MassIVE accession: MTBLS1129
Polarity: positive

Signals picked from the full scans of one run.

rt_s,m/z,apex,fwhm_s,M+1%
362,546.350,5.5e3,4,-
362,689.258,4.5e3,4,41
363,436.281,1.6e4,4,24
364,184.002,1.0e4,6,-
364,236.999,4.5e3,25,-
364,330.335,1.1e4,3,23
364,126.990,4.4e3,8,-
365,386.327,1.5e4,3,22
365,255.945,1.0e4,14,-
366,448.341,3.4e4,3,27
366,426.298,2.0e4,3,24
366,229.139,4.0e3,14,-
366,603.533,4.6e3,19,-
366,466.293,3.6e4,3,21
366,369.351,9.8e3,67,30
366,252.623,5.6e3,4,-
366,461.199,4.7e3,4,-
366,437.190,3.9e3,10,-
367,332.331,8.4e3,3,24
367,235.169,1.7e4,3,18
367,231.621,9.5e3,2,-
367,419.184,6.7e3,3,-
367,446.264,6.5e3,3,-
367,272.933,6.4e3,7,-
367,462.228,6.1e3,3,-
367,253.649,4.6e3,3,38
367,468.347,1.8e4,3,-
368,273.646,1.4e4,4,-
368,479.261,2.8e4,3,24
368,273.650,1.5e4,3,-
368,528.308,1.1e4,3,29
368,464.313,8.1e3,3,-
368,301.074,4.2e3,37,-
368,365.135,2.6e4,3,20
369,268.301,2.6e4,2,-
369,530.319,1.0e4,4,31
369,538.243,4.4e3,3,40
369,246.626,3.6e4,2,22
369,476.274,2.8e4,3,24
369,492.241,1.9e4,3,21
369,449.197,1.6e4,3,21
369,304.655,7.3e3,3,45
369,269.301,4.6e3,3,-
369,452.276,4.5e3,3,30
369,490.221,4.2e3,2,38
369,570.355,3.0e4,3,28
369,279.233,2.2e4,4,-
369,506.361,8.4e3,3,-
369,374.340,6.3e3,3,29
370,494.290,1.2e4,3,47
370,592.334,6.2e3,3,30
370,480.342,5.8e3,1,-
370,603.299,2.4e4,3,-
370,518.551,2.2e4,2,-
370,336.221,1.6e4,3,-
370,459.248,1.5e4,3,-
370,318.119,6.1e3,3,-
370,457.202,5.1e3,3,-
370,502.344,4.7e3,3,33
370,269.643,4.7e3,2,-
370,280.671,4.2e3,3,-
370,487.265,4.0e3,3,-
370,496.745,3.3e4,3,10
370,309.624,3.3e4,4,29
370,515.315,3.0e4,3,56
370,534.293,2.8e4,3,22
370,597.281,2.2e4,4,31
370,240.099,2.1e4,3,-
370,268.660,1.9e4,3,27
370,276.654,1.8e4,4,-
370,478.330,1.8e4,2,-
370,496.859,1.5e4,2,31
370,564.313,1.0e4,3,37
370,295.193,7.5e3,3,-
370,318.624,6.4e3,4,-
370,507.323,5.0e3,2,72
370,460.260,4.0e3,3,-
371,301.635,1.2e4,3,43
371,280.174,9.7e3,3,-
371,586.311,5.0e3,3,38
371,665.265,4.7e3,3,31
371,356.529,4.3e3,3,43
371,268.656,1.8e4,3,27
372,90.507,1.4e4,50,-
372,91.505,6.5e3,50,-
372,99.513,5.0e3,51,-
373,332.331,2.2e4,3,24
373,225.911,4.8e3,75,-
373,184.985,4.1e3,52,-
374,239.665,8.6e3,3,-
374,337.273,8.4e3,5,25
374,217.104,3.8e3,14,-
374,124.086,3.3e4,79,-
374,504.308,2.1e4,3,26
374,184.003,1.0e4,3,-
375,125.084,4.8e3,37,-
375,126.990,4.0e3,7,-
375,796.539,1.1e4,4,45
375,303.232,5.2e3,5,-
375,292.655,1.8e4,3,30
376,313.417,5.8e3,1,-
376,291.254,3.0e4,3,17
376,555.234,1.3e4,2,21
376,151.097,9.1e3,2,-
376,782.564,8.4e3,2,38
376,560.225,7.8e3,3,-
376,622.196,5.0e3,2,-
376,380.336,5.0e3,3,-
376,561.145,4.9e3,2,-
376,577.217,4.3e3,2,-
376,297.605,4.2e3,2,-
376,357.262,3.5e4,3,16
376,490.224,2.6e4,3,25
376,538.245,2.4e4,3,29
376,753.514,2.0e4,3,28
376,757.470,1.4e4,3,33
376,492.741,1.4e4,2,-
376,247.637,1.3e4,2,-
376,510.215,1.2e4,3,31
376,288.600,1.2e4,2,-
376,265.596,1.1e4,2,21
376,718.883,8.7e3,2,72
376,467.209,7.6e3,3,-
376,353.166,6.2e3,3,-
376,163.075,5.9e3,3,-
376,329.208,5.5e3,4,-
376,381.112,3.9e3,3,-
377,335.279,2.3e4,3,-
377,433.231,2.2e4,3,21
377,603.298,1.9e4,2,28
377,472.214,1.7e4,3,-
377,436.495,1.4e4,2,-
377,465.276,1.2e4,2,54
377,484.252,1.1e4,2,55
377,431.187,9.6e3,3,-
377,476.499,8.3e3,2,-
377,455.906,6.5e3,1,-
377,238.636,6.4e3,3,-
377,358.262,5.9e3,3,-
377,884.470,4.9e3,3,47
377,375.205,4.6e3,5,-
377,713.442,3.6e4,3,36
377,282.281,2.4e4,3,20
377,907.575,2.0e4,3,40
377,465.281,1.2e4,3,56
377,929.544,8.8e3,3,60
377,761.585,5.3e3,73,-
377,691.462,4.4e3,3,-
377,619.265,3.9e3,3,-
377,513.264,3.4e4,3,41
377,259.150,1.8e4,3,-
377,739.903,1.5e4,2,77
377,505.276,1.4e4,3,46
377,393.242,8.5e3,3,-
377,514.259,6.2e3,3,-
377,979.576,5.1e3,2,98
377,464.777,4.5e3,3,-
377,487.800,4.3e3,3,-
377,544.765,3.8e3,3,-
377,491.731,3.8e3,3,-
378,971.596,1.7e4,3,64
378,487.299,1.4e4,3,36
378,463.764,1.3e4,3,44
378,494.518,1.1e4,2,-
378,366.336,9.6e3,3,23
378,988.069,8.7e3,2,-
378,731.912,6.2e3,2,73
378,143.953,4.5e3,3,-
378,744.953,4.4e3,3,114
378,605.307,4.2e3,8,-
378,971.585,1.7e4,3,63
378,472.770,1.6e4,3,-
378,752.943,1.6e4,3,87
378,993.117,1.5e4,3,45
378,760.929,8.2e3,3,79
378,792.936,7.9e3,2,-
378,647.435,7.2e3,4,-
378,318.614,7.2e3,2,-
378,136.931,6.2e3,5,-
378,982.642,5.7e3,1,-
378,342.512,5.7e3,3,56
378,438.719,3.8e3,3,-
378,761.923,3.8e3,2,-
378,503.283,1.9e4,3,-
378,258.643,1.7e4,3,-
378,482.736,1.5e4,4,44
378,926.518,7.7e3,3,46
378,260.658,7.0e3,3,-
378,148.533,6.7e3,4,-
378,990.121,6.5e3,3,-
378,685.391,6.5e3,3,36
378,838.177,5.9e3,2,80
378,540.306,4.4e3,4,-
378,660.492,4.1e3,2,-
378,317.609,4.0e3,6,-
378,275.131,3.9e3,4,-
379,991.989,3.4e4,2,17
379,500.680,2.8e4,3,-
379,500.851,2.5e4,3,-
379,289.177,2.1e4,4,43
